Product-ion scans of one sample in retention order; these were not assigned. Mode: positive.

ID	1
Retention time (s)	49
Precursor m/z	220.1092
# m/z | rel. int. %
81.0437 | 4
94.0677 | 12
95.0618 | 14
95.0878 | 7
110.0959 | 5
132.1052 | 19
139.0730 | 7
151.1160 | 4
157.1135 | 6
158.0580 | 13
159.0900 | 2
173.1272 | 16
175.0013 | 4
175.0843 | 3
176.1179 | 100
177.1236 | 17
177.9822 | 5
180.0123 | 5
180.1095 | 6
183.9819 | 6
184.1076 | 7
197.9858 | 6
203.0893 | 15
204.0350 | 5
220.1086 | 23
END

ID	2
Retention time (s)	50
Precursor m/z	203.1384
# m/z | rel. int. %
86.0970 | 13
96.0865 | 14
106.0470 | 16
107.0819 | 12
114.0497 | 15
121.0620 | 12
132.1023 | 94
141.0557 | 10
141.0886 | 17
145.0846 | 13
148.0917 | 12
156.1400 | 10
157.1322 | 8
158.9829 | 8
175.0396 | 18
180.0182 | 16
185.0798 | 43
185.1154 | 14
185.1349 | 9
186.0779 | 14
186.9356 | 14
187.0928 | 29
203.1365 | 100
END

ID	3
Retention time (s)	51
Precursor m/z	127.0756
# m/z | rel. int. %
83.0484 | 100
99.0846 | 14
108.9890 | 39
109.0674 | 100
109.1048 | 33
END

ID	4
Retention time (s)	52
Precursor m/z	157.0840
# m/z | rel. int. %
84.9576 | 4
99.0422 | 4
110.0655 | 7
111.0409 | 13
111.0739 | 5
111.1157 | 7
116.0746 | 6
120.9790 | 11
121.0979 | 4
138.9923 | 10
139.0308 | 6
139.0779 | 6
141.0542 | 6
154.0380 | 8
157.0849 | 100
END

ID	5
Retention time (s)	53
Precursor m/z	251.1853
# m/z | rel. int. %
101.0572 | 16
105.0735 | 14
117.0901 | 100
117.1308 | 20
118.0919 | 16
129.1063 | 14
135.1025 | 13
139.0473 | 21
163.1129 | 13
165.0848 | 16
175.1303 | 27
183.9079 | 14
191.1498 | 16
192.1090 | 19
197.0893 | 14
211.0912 | 17
215.0576 | 20
215.0875 | 18
216.0640 | 14
217.1335 | 13
218.1491 | 14
233.0603 | 18
233.1403 | 14
234.1877 | 13
235.0719 | 14
235.1092 | 15
249.0534 | 13
251.1819 | 83
END

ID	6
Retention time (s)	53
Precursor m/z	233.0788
# m/z | rel. int. %
99.0503 | 8
113.0866 | 6
133.0977 | 5
134.0051 | 7
135.0748 | 6
135.1154 | 5
137.0252 | 9
139.0471 | 3
153.0890 | 7
166.0576 | 7
167.1082 | 6
168.0729 | 6
169.1337 | 8
173.0752 | 6
187.0009 | 6
187.1407 | 12
188.0752 | 5
188.1436 | 7
197.0461 | 5
197.0760 | 6
197.1287 | 8
199.1001 | 20
214.0948 | 6
215.0188 | 6
216.1653 | 5
217.1028 | 16
217.1425 | 5
233.0793 | 100
END

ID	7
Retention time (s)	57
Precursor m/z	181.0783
# m/z | rel. int. %
93.0728 | 87
99.0821 | 100
121.0974 | 57
123.0445 | 31
127.0925 | 63
132.9666 | 61
135.0722 | 78
137.0874 | 91
138.0836 | 69
140.9514 | 54
141.9611 | 68
143.9968 | 87
151.0774 | 54
159.9542 | 68
163.0599 | 94
165.0032 | 56
165.0540 | 55
165.0951 | 86
179.1048 | 81
END

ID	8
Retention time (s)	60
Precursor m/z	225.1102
# m/z | rel. int. %
99.0452 | 7
120.0822 | 14
121.0657 | 7
122.1019 | 6
123.0811 | 6
131.0899 | 6
133.1009 | 6
139.0774 | 4
157.0814 | 4
160.9875 | 6
161.1369 | 5
162.0081 | 6
165.0985 | 6
169.0693 | 5
177.9763 | 5
188.9810 | 5
191.0031 | 6
191.1433 | 6
207.0655 | 9
207.1078 | 4
207.1396 | 6
208.0915 | 10
209.0795 | 4
209.1539 | 8
225.1100 | 100
END

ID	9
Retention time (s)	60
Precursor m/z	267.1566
# m/z | rel. int. %
99.0447 | 29
115.0773 | 10
132.1005 | 7
136.1059 | 15
151.0752 | 7
154.1115 | 6
161.1034 | 9
173.0954 | 8
175.1319 | 13
178.0754 | 4
181.0581 | 9
187.0660 | 13
191.1061 | 18
202.0647 | 8
204.0788 | 10
209.0805 | 14
221.0773 | 12
223.1054 | 10
231.1578 | 7
233.2279 | 7
248.9734 | 11
249.0879 | 18
250.1567 | 11
251.1861 | 66
252.1537 | 11
252.1917 | 17
254.2193 | 4
267.1554 | 100
END

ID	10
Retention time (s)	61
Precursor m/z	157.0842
# m/z | rel. int. %
87.0789 | 8
94.0367 | 7
97.0662 | 13
111.0770 | 8
129.0540 | 7
138.0921 | 8
138.9915 | 7
139.0748 | 14
139.1091 | 7
141.0583 | 16
141.0892 | 6
141.1373 | 5
155.1048 | 5
157.0850 | 100
END

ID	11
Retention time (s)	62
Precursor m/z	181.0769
# m/z | rel. int. %
97.9678 | 38
99.0781 | 36
107.0489 | 49
117.9601 | 37
121.0985 | 33
130.0445 | 63
131.9748 | 15
138.0835 | 59
139.0695 | 63
141.9596 | 32
153.9568 | 24
162.0046 | 40
163.0604 | 100
163.1038 | 33
165.0907 | 27
169.9506 | 52
171.9712 | 36
END

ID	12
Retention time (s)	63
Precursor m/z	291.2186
# m/z | rel. int. %
81.0676 | 14
86.0949 | 14
87.0610 | 15
99.0814 | 44
101.0592 | 39
110.0723 | 10
131.0825 | 51
132.1016 | 26
157.1215 | 53
159.0777 | 100
160.0058 | 15
161.0622 | 11
175.1317 | 21
176.1143 | 12
179.1413 | 13
198.0922 | 13
202.1163 | 10
203.1364 | 15
209.0806 | 12
215.2081 | 15
240.1321 | 10
254.1475 | 17
272.1609 | 31
275.1025 | 17
275.1559 | 10
275.2560 | 16
277.1715 | 13
291.2200 | 42
END

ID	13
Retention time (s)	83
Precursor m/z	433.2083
# m/z | rel. int. %
108.9588 | 5
111.0767 | 4
143.1057 | 5
146.0599 | 15
170.0602 | 4
188.0703 | 100
189.0798 | 16
199.0690 | 4
205.0964 | 100
205.1263 | 6
205.2293 | 4
206.1038 | 15
207.0570 | 4
209.1540 | 4
213.1185 | 4
221.0731 | 3
227.0827 | 3
233.0727 | 6
235.1091 | 3
249.0961 | 3
264.1725 | 3
279.1288 | 6
289.1325 | 4
307.2180 | 5
321.1337 | 5
360.1062 | 3
371.1667 | 5
385.0694 | 5
END

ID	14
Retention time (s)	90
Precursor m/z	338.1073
# m/z | rel. int. %
101.0585 | 11
101.0754 | 7
117.0919 | 9
137.0964 | 10
151.1059 | 7
157.0799 | 9
158.1225 | 9
159.1160 | 8
177.0390 | 10
181.0821 | 68
182.0776 | 10
183.0972 | 17
187.1155 | 7
205.0936 | 9
206.0952 | 59
206.1387 | 8
207.0915 | 13
215.0534 | 7
225.0501 | 7
238.0778 | 7
279.1362 | 10
304.1323 | 7
311.0394 | 8
316.0722 | 8
319.2937 | 7
323.1539 | 8
323.2075 | 8
338.1078 | 100
END

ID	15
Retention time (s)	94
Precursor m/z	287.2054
# m/z | rel. int. %
97.0273 | 8
114.0996 | 14
123.0794 | 11
124.1136 | 10
130.1283 | 13
158.0907 | 14
160.1040 | 14
163.0797 | 13
173.0918 | 14
179.1073 | 10
182.0837 | 9
182.1518 | 39
184.1851 | 8
185.1719 | 9
223.1360 | 12
226.1308 | 10
228.1517 | 12
251.1274 | 11
252.1288 | 13
252.1720 | 12
253.0887 | 13
255.1539 | 12
269.1050 | 10
270.1760 | 23
271.1731 | 13
285.2185 | 9
285.2871 | 10
287.2089 | 100
END

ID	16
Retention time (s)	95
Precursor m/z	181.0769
# m/z | rel. int. %
96.0532 | 1
99.0451 | 1
123.0403 | 1
123.0791 | 2
124.0506 | 9
131.9740 | 1
137.0987 | 1
142.0610 | 3
150.0611 | 1
162.0058 | 1
162.0324 | 1
181.0745 | 100
END

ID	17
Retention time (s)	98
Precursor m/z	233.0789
# m/z | rel. int. %
95.0590 | 5
105.0690 | 4
107.0825 | 4
114.1034 | 7
121.1040 | 7
132.9965 | 5
133.1015 | 5
168.1368 | 5
170.1620 | 6
171.1332 | 6
174.0785 | 5
175.0775 | 4
181.0806 | 5
190.1392 | 5
197.0777 | 6
198.0826 | 4
199.1018 | 7
215.0210 | 4
215.0629 | 4
216.0895 | 5
217.1306 | 4
231.0682 | 5
233.0786 | 100
END

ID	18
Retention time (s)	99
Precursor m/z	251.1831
# m/z | rel. int. %
101.0599 | 28
117.0917 | 36
135.0979 | 12
151.1197 | 14
169.1582 | 12
174.0919 | 12
175.0956 | 16
175.1575 | 11
178.0874 | 14
181.0784 | 15
182.0817 | 14
183.0914 | 17
189.1241 | 14
193.0819 | 12
197.0818 | 12
202.0456 | 14
202.0833 | 12
211.0971 | 17
215.0685 | 14
215.0911 | 15
215.1268 | 28
217.1090 | 19
230.0614 | 21
232.9234 | 14
233.2100 | 13
235.1540 | 12
249.1144 | 13
251.1848 | 100
END

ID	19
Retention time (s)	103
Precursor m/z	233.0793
# m/z | rel. int. %
95.0502 | 7
105.0337 | 7
123.0429 | 6
127.0593 | 6
151.0748 | 5
153.0213 | 9
153.9549 | 7
154.0999 | 5
155.1070 | 5
157.0877 | 6
165.0527 | 4
167.0991 | 4
169.0901 | 6
179.1092 | 11
181.0530 | 2
183.0226 | 6
188.1206 | 5
197.0794 | 6
198.0823 | 7
215.1530 | 6
217.1088 | 7
217.1427 | 14
218.1068 | 6
223.0497 | 4
233.0819 | 100
END

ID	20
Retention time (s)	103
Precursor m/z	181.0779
# m/z | rel. int. %
96.0542 | 2
123.0451 | 3
124.0508 | 8
125.0550 | 6
135.0797 | 2
137.0940 | 2
142.0587 | 3
145.9297 | 2
159.9649 | 2
163.0085 | 2
165.0197 | 2
165.0852 | 2
177.9950 | 3
181.0741 | 100
END

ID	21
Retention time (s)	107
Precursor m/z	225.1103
# m/z | rel. int. %
86.0966 | 3
115.0782 | 2
127.0781 | 4
127.1130 | 2
133.0313 | 4
137.0991 | 3
138.0994 | 2
139.0813 | 1
141.0947 | 4
145.0685 | 1
147.1028 | 2
148.0789 | 2
166.1185 | 1
179.1029 | 1
189.1232 | 2
191.0811 | 3
191.1006 | 3
191.1430 | 2
206.1471 | 1
207.0968 | 5
208.1417 | 3
209.0748 | 4
209.1493 | 7
215.0172 | 3
225.1097 | 100
END

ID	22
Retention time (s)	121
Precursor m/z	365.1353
# m/z | rel. int. %
110.0746 | 11
123.0784 | 9
127.1496 | 9
133.0889 | 9
157.1237 | 13
168.0762 | 8
176.1445 | 11
179.0708 | 8
182.0529 | 8
185.1173 | 12
191.0945 | 10
195.0939 | 11
215.1665 | 8
243.0849 | 11
250.1466 | 8
256.1165 | 12
263.0457 | 8
263.1045 | 9
269.1006 | 10
281.1325 | 10
298.1165 | 10
303.1385 | 22
331.3289 | 9
348.1420 | 8
348.2120 | 8
349.2643 | 44
363.1605 | 15
365.1394 | 100
END

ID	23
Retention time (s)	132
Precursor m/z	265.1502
# m/z | rel. int. %
95.0509 | 11
110.9971 | 8
111.0446 | 13
115.0959 | 10
121.0821 | 17
131.0848 | 12
146.0666 | 12
165.0915 | 19
166.0869 | 35
175.0727 | 12
179.1060 | 19
183.0990 | 8
185.0782 | 15
189.1572 | 9
193.0850 | 9
197.1171 | 13
198.0531 | 11
205.0819 | 62
206.0932 | 16
207.1214 | 12
211.1316 | 14
218.0392 | 9
219.0945 | 12
246.0887 | 15
247.0901 | 13
247.1422 | 11
249.1505 | 14
265.1493 | 100
END

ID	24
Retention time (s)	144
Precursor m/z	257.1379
# m/z | rel. int. %
85.0619 | 9
102.0938 | 10
105.0689 | 12
123.0413 | 10
133.0656 | 53
137.0610 | 100
138.0628 | 27
139.1508 | 9
141.0939 | 21
149.0610 | 19
153.0887 | 20
163.0758 | 21
164.1159 | 8
165.0913 | 56
177.0854 | 9
181.0856 | 17
182.0923 | 12
183.1024 | 47
212.1636 | 71
213.1677 | 18
219.2124 | 9
221.1113 | 10
223.0959 | 9
239.0876 | 9
239.1597 | 9
241.1108 | 13
241.1397 | 16
257.1347 | 77
END

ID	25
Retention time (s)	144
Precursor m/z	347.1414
# m/z | rel. int. %
99.0801 | 7
125.0603 | 9
127.0408 | 6
153.0561 | 17
165.0711 | 5
175.1353 | 7
181.0633 | 6
183.0833 | 10
185.0806 | 100
211.0763 | 96
212.0798 | 16
225.0895 | 17
226.0914 | 6
235.0760 | 6
237.0904 | 11
249.0953 | 8
251.1041 | 18
253.0863 | 10
257.0986 | 12
263.1096 | 5
265.1150 | 9
269.1179 | 13
275.1085 | 19
276.1085 | 7
293.1161 | 14
303.0893 | 7
311.1276 | 52
312.1320 | 8
END

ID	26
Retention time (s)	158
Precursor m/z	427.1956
# m/z | rel. int. %
107.0486 | 14
117.0981 | 16
155.1100 | 15
165.1255 | 17
175.1484 | 16
177.0545 | 15
178.0563 | 13
183.1165 | 16
184.0744 | 87
185.0742 | 15
193.0802 | 22
205.1262 | 13
205.1409 | 13
206.1308 | 18
223.0948 | 26
225.1105 | 56
226.1020 | 26
235.1378 | 19
265.1440 | 100
266.1459 | 14
276.1456 | 14
290.0955 | 13
309.1343 | 15
362.0304 | 17
365.1626 | 18
367.1693 | 21
408.3132 | 17
425.2204 | 59
END

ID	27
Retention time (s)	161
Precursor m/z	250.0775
# m/z | rel. int. %
85.0618 | 8
97.0645 | 12
107.0490 | 10
107.0834 | 6
108.0892 | 7
117.0879 | 10
121.0980 | 7
123.1165 | 6
125.0992 | 8
167.1090 | 10
175.0986 | 7
175.1369 | 9
182.0666 | 8
186.1222 | 9
187.1218 | 7
191.1041 | 100
193.0639 | 29
195.1054 | 27
205.1160 | 6
213.1107 | 8
215.0439 | 6
219.0164 | 11
221.1119 | 10
231.1332 | 6
233.1140 | 11
233.1669 | 6
236.0862 | 6
250.0765 | 84
END

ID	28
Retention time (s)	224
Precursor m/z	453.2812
# m/z | rel. int. %
161.1297 | 1
183.0893 | 1
201.1253 | 2
207.1258 | 1
211.0947 | 1
245.1392 | 1
251.1306 | 3
264.1124 | 1
267.1611 | 2
281.1154 | 2
287.1676 | 2
293.1402 | 2
307.1882 | 1
323.1876 | 1
335.1875 | 2
393.2263 | 2
397.2323 | 2
399.2534 | 1
415.0628 | 1
415.2501 | 1
417.2250 | 2
433.2530 | 3
434.2678 | 1
435.2708 | 3
436.2426 | 1
436.2780 | 2
451.2657 | 52
453.2805 | 100
END

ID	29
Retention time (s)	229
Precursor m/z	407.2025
# m/z | rel. int. %
109.0645 | 5
118.0486 | 5
157.1196 | 3
167.0689 | 4
189.1108 | 3
195.1010 | 3
213.1143 | 3
221.0827 | 3
227.1382 | 3
229.1439 | 3
233.0750 | 3
233.1121 | 5
234.0759 | 4
235.0955 | 4
245.1340 | 4
251.1252 | 37
251.1662 | 3
265.1444 | 6
291.1675 | 3
293.1346 | 7
298.1391 | 3
332.6565 | 3
371.2078 | 4
389.1914 | 3
389.2357 | 6
391.2419 | 3
405.1904 | 12
407.2015 | 100
END

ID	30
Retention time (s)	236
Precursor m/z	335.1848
# m/z | rel. int. %
135.1199 | 2
137.0630 | 2
145.0992 | 2
149.0609 | 6
150.0625 | 7
151.0996 | 2
157.1137 | 2
165.0706 | 2
168.1137 | 2
188.1331 | 2
201.1322 | 2
205.1270 | 3
211.0913 | 2
213.1346 | 2
215.0783 | 2
223.0910 | 2
230.1496 | 2
235.1327 | 2
235.1757 | 2
279.0732 | 2
291.0949 | 2
299.1992 | 4
301.1864 | 2
333.1342 | 3
333.1590 | 3
333.2049 | 4
333.2866 | 2
335.1828 | 100
END

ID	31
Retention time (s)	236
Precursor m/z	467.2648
# m/z | rel. int. %
157.1217 | 8
163.0755 | 9
183.0995 | 7
189.1093 | 14
223.1284 | 9
225.1654 | 9
245.1378 | 15
246.1357 | 12
250.1119 | 7
252.1282 | 9
261.1268 | 7
269.1421 | 7
309.1687 | 8
349.1629 | 7
349.1951 | 11
351.1728 | 8
409.2145 | 8
419.2198 | 7
430.2152 | 8
431.2248 | 12
447.2629 | 20
448.2446 | 8
449.2510 | 8
451.2798 | 7
464.2618 | 10
465.1975 | 8
465.2466 | 82
467.2620 | 100
END

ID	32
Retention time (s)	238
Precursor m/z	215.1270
# m/z | rel. int. %
108.0889 | 100
109.0685 | 36
109.0997 | 49
110.1052 | 16
113.0586 | 22
125.0945 | 37
135.1167 | 42
136.0795 | 55
137.1019 | 61
151.0350 | 43
151.1140 | 84
156.1463 | 24
163.1505 | 31
170.1173 | 26
175.1560 | 36
176.0911 | 29
187.0868 | 37
196.0301 | 24
197.1564 | 32
198.1431 | 24
199.1409 | 30
END

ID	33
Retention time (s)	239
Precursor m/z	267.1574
# m/z | rel. int. %
95.0901 | 6
109.0613 | 12
110.0947 | 7
117.0911 | 9
125.0957 | 8
133.1040 | 6
136.0831 | 7
149.1353 | 8
163.0251 | 7
166.0987 | 7
188.0760 | 6
191.0118 | 8
191.0746 | 6
191.1375 | 6
203.1091 | 6
205.1905 | 7
207.1444 | 7
209.1177 | 9
213.1288 | 9
220.1743 | 6
221.1177 | 7
228.0198 | 7
231.1373 | 14
231.1776 | 6
249.1112 | 10
249.1499 | 21
251.1852 | 25
267.1555 | 100
END

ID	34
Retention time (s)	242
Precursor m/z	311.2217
# m/z | rel. int. %
95.0886 | 53
97.0275 | 33
117.0879 | 34
119.0851 | 63
127.0371 | 56
135.0780 | 40
145.0540 | 60
151.0758 | 35
151.1122 | 49
169.1196 | 62
175.1423 | 34
181.1239 | 36
184.1556 | 32
189.1144 | 31
211.1373 | 38
211.1714 | 87
217.1576 | 41
241.0853 | 35
267.1165 | 33
274.1844 | 44
275.2030 | 80
277.1779 | 34
293.1774 | 66
293.2081 | 100
295.1956 | 34
309.1770 | 42
309.2100 | 47
311.2183 | 66
END

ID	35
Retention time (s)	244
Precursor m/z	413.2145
# m/z | rel. int. %
99.0455 | 4
135.0790 | 4
139.0773 | 6
143.1033 | 7
147.1169 | 4
153.0898 | 4
159.1142 | 4
191.1429 | 6
195.1069 | 5
203.1279 | 4
211.0976 | 3
211.1316 | 5
221.1584 | 4
226.0836 | 3
227.1294 | 5
239.1662 | 3
263.1368 | 4
377.2278 | 3
377.2634 | 4
379.2527 | 9
380.2491 | 5
381.0891 | 3
393.2580 | 9
395.2714 | 4
397.1645 | 3
411.1904 | 4
411.2361 | 8
413.2134 | 100
END

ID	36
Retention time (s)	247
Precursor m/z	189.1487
# m/z | rel. int. %
97.1026 | 27
101.0915 | 13
105.0679 | 10
107.0837 | 15
112.9924 | 18
113.0205 | 17
125.0996 | 92
125.1202 | 17
125.1513 | 8
135.0862 | 13
143.1058 | 100
146.0901 | 9
157.9977 | 7
160.1217 | 18
171.1221 | 16
172.1381 | 20
END

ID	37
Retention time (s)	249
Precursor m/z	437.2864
# m/z | rel. int. %
86.0935 | 1
95.0505 | 2
165.0902 | 4
167.0690 | 2
169.0884 | 2
179.0701 | 1
179.1081 | 2
191.1396 | 1
209.1559 | 1
239.0913 | 2
249.1469 | 1
251.1193 | 2
259.1729 | 2
275.1485 | 1
307.2059 | 2
335.1783 | 2
377.2328 | 3
383.2576 | 2
401.2462 | 2
417.2488 | 3
418.2756 | 2
419.2554 | 3
420.2848 | 1
421.2675 | 2
434.2693 | 1
435.2322 | 22
435.2694 | 35
437.2859 | 100
END

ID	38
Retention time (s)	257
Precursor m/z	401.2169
# m/z | rel. int. %
111.0807 | 7
125.0586 | 6
125.0898 | 10
147.1161 | 12
153.0890 | 18
153.1414 | 6
167.0703 | 16
171.1019 | 9
173.1171 | 6
175.0972 | 21
189.1146 | 10
213.1109 | 7
227.1290 | 40
228.1308 | 9
319.2278 | 8
330.1021 | 10
347.2272 | 13
350.2051 | 6
365.2334 | 8
367.1736 | 8
367.2406 | 10
382.2724 | 6
383.2107 | 15
383.2515 | 7
385.2287 | 7
386.2280 | 9
399.2284 | 11
401.2204 | 100
END

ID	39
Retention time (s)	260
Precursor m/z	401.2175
# m/z | rel. int. %
109.0648 | 27
109.0989 | 22
111.0820 | 16
125.0977 | 20
134.1039 | 18
157.0987 | 16
189.1164 | 16
193.1266 | 37
209.1226 | 21
211.1365 | 25
213.1078 | 20
227.1292 | 16
233.0702 | 16
267.1896 | 17
275.1547 | 16
285.1691 | 29
293.2072 | 25
317.1182 | 16
319.2294 | 16
347.2242 | 15
363.2476 | 16
365.2423 | 19
366.2422 | 17
367.2461 | 22
381.2823 | 18
383.2094 | 18
385.2365 | 30
401.2214 | 100
END

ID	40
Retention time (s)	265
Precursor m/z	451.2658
# m/z | rel. int. %
93.0716 | 3
96.0903 | 4
137.0603 | 2
151.0726 | 3
153.0891 | 3
159.1114 | 4
165.0956 | 3
207.1409 | 4
209.1155 | 3
223.1327 | 2
225.0752 | 3
233.0799 | 4
233.1145 | 2
249.1491 | 3
251.1253 | 6
279.1621 | 4
283.1515 | 3
291.1905 | 2
309.1700 | 4
329.1885 | 3
333.1668 | 4
351.2120 | 2
375.1820 | 2
431.2624 | 3
433.2583 | 15
434.2607 | 2
449.2503 | 51
451.2669 | 100
END

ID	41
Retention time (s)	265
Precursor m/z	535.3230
# m/z | rel. int. %
125.0958 | 4
143.1047 | 3
155.1043 | 3
251.1230 | 6
295.1536 | 5
305.1617 | 5
317.1945 | 3
319.1447 | 4
335.1427 | 4
335.1860 | 4
351.2117 | 4
379.2025 | 4
393.2244 | 4
419.2393 | 8
420.2482 | 6
421.2570 | 5
435.2930 | 3
461.3240 | 3
475.2668 | 4
477.2859 | 5
479.2899 | 4
497.3513 | 4
517.2886 | 5
519.2858 | 4
519.3272 | 10
533.3079 | 32
533.3925 | 3
535.3218 | 100
END

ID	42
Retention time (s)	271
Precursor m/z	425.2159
# m/z | rel. int. %
95.0476 | 6
155.1085 | 4
157.1277 | 5
158.1238 | 3
173.1006 | 4
181.0807 | 6
182.1585 | 3
189.0572 | 3
195.1116 | 6
205.1236 | 4
215.1467 | 3
235.1270 | 5
239.1233 | 3
267.1187 | 6
273.1134 | 3
274.2067 | 3
285.1496 | 4
291.1985 | 3
307.1525 | 3
391.2469 | 5
406.2609 | 5
407.2603 | 4
407.3020 | 6
408.2466 | 4
423.1952 | 6
423.2329 | 10
423.2696 | 13
425.2149 | 100
END

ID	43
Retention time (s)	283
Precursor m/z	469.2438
# m/z | rel. int. %
93.0937 | 4
121.1025 | 4
125.0575 | 4
125.0992 | 3
134.0750 | 3
155.1042 | 4
175.1096 | 5
179.0680 | 4
183.1047 | 5
188.1563 | 4
193.1200 | 3
207.1328 | 6
225.1090 | 7
247.0823 | 4
261.2460 | 4
263.1565 | 5
267.1204 | 9
268.1622 | 4
283.1564 | 7
341.1574 | 4
391.2639 | 4
433.2597 | 4
449.2559 | 4
451.3107 | 5
466.2900 | 3
467.2274 | 24
467.2496 | 22
469.2425 | 100
END

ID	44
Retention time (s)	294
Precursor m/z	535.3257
# m/z | rel. int. %
104.1064 | 10
175.1525 | 5
177.0534 | 4
184.0737 | 23
184.0949 | 8
191.1045 | 5
193.1207 | 4
223.0907 | 4
227.1296 | 4
245.1400 | 7
258.1131 | 5
267.1537 | 8
295.1519 | 5
335.1831 | 7
377.1923 | 7
393.2218 | 5
419.2379 | 20
500.3127 | 8
501.3123 | 4
515.2916 | 5
517.3093 | 8
518.3226 | 41
519.3220 | 17
520.3246 | 5
532.3060 | 5
533.3004 | 61
533.3716 | 9
535.3186 | 100
END

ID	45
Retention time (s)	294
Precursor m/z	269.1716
# m/z | rel. int. %
85.0654 | 7
95.0508 | 8
97.0641 | 8
119.0905 | 7
120.0920 | 10
122.0701 | 10
122.1039 | 7
151.1134 | 8
169.0822 | 7
177.0829 | 8
177.1299 | 8
179.1025 | 9
193.1193 | 12
203.0934 | 11
206.0868 | 8
207.0905 | 9
209.1897 | 8
210.1167 | 8
216.1833 | 10
219.1159 | 13
223.1315 | 100
224.1394 | 13
233.1710 | 7
240.2355 | 38
251.2021 | 8
253.1808 | 14
256.0957 | 9
259.1383 | 9
END

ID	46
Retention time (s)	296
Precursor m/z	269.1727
# m/z | rel. int. %
99.0387 | 8
99.0819 | 13
113.0620 | 6
113.1009 | 6
133.1071 | 6
135.0826 | 6
141.1208 | 6
165.0917 | 8
171.1214 | 6
173.1306 | 6
179.0524 | 6
179.0923 | 6
183.1697 | 7
209.1161 | 7
223.1280 | 29
224.1485 | 8
229.1565 | 6
240.1170 | 8
240.2315 | 8
250.1467 | 9
251.1842 | 17
252.1961 | 12
253.1790 | 13
255.1145 | 6
255.2286 | 8
260.1667 | 7
267.1552 | 16
269.1731 | 100
END

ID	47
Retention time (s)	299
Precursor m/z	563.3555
# m/z | rel. int. %
175.0941 | 5
177.0540 | 7
199.0994 | 7
227.1245 | 18
245.1368 | 8
319.1894 | 9
341.1950 | 8
355.2136 | 6
359.2064 | 12
369.2268 | 5
371.1473 | 8
371.2426 | 8
372.2467 | 5
373.1864 | 9
373.2212 | 10
374.2185 | 5
387.2104 | 8
387.2404 | 10
401.2218 | 10
402.2128 | 5
415.2304 | 7
505.3125 | 8
511.2941 | 7
529.2999 | 30
545.3022 | 6
547.3119 | 11
561.3400 | 31
563.3515 | 100
END

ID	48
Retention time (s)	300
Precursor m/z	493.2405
# m/z | rel. int. %
94.0751 | 4
95.0845 | 5
99.0420 | 7
145.0998 | 5
147.1157 | 6
153.1017 | 5
155.1090 | 7
157.1217 | 5
161.1292 | 4
183.1031 | 4
201.1250 | 4
213.0838 | 5
217.1897 | 6
227.1276 | 8
236.1425 | 4
237.1475 | 6
241.1453 | 5
249.1124 | 10
251.1262 | 5
277.1037 | 4
289.1819 | 6
291.1638 | 5
305.1385 | 5
473.2660 | 6
473.3007 | 4
491.2599 | 34
491.2843 | 26
493.2433 | 100
END

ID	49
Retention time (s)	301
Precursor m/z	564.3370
# m/z | rel. int. %
137.0952 | 16
177.0546 | 26
199.1107 | 14
205.0850 | 20
217.1410 | 22
227.1271 | 44
245.1342 | 27
249.1101 | 22
277.1766 | 22
335.2195 | 17
347.1877 | 16
349.2014 | 14
355.2172 | 17
359.2079 | 36
363.2081 | 14
371.2396 | 19
387.1981 | 30
401.2145 | 24
415.2275 | 47
509.3405 | 14
511.2955 | 14
529.3056 | 44
530.3134 | 15
545.3332 | 18
545.3618 | 19
547.3133 | 39
561.3383 | 93
562.3440 | 100
END

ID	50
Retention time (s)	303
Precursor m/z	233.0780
# m/z | rel. int. %
116.0828 | 10
125.0950 | 6
133.1070 | 2
159.1182 | 4
175.0708 | 6
187.1263 | 2
196.0901 | 5
197.1392 | 5
203.0847 | 7
216.1073 | 9
216.1373 | 9
216.1640 | 6
217.1163 | 6
217.1441 | 8
233.0761 | 100
END

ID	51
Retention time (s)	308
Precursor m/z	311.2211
# m/z | rel. int. %
99.0780 | 61
105.0669 | 55
107.0868 | 93
117.0910 | 64
127.1127 | 46
175.1098 | 46
175.1532 | 34
175.1799 | 47
177.1267 | 67
194.1296 | 42
205.1254 | 34
209.1552 | 38
247.2031 | 64
252.1555 | 43
255.1646 | 40
259.1449 | 34
268.1122 | 34
271.1220 | 34
271.1475 | 45
275.2046 | 94
276.1787 | 36
291.1959 | 51
293.2074 | 100
295.1868 | 44
295.2200 | 43
309.1813 | 38
309.2231 | 67
311.2169 | 81
END

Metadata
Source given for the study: Homo sapiens
Acquired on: maXis
Preparation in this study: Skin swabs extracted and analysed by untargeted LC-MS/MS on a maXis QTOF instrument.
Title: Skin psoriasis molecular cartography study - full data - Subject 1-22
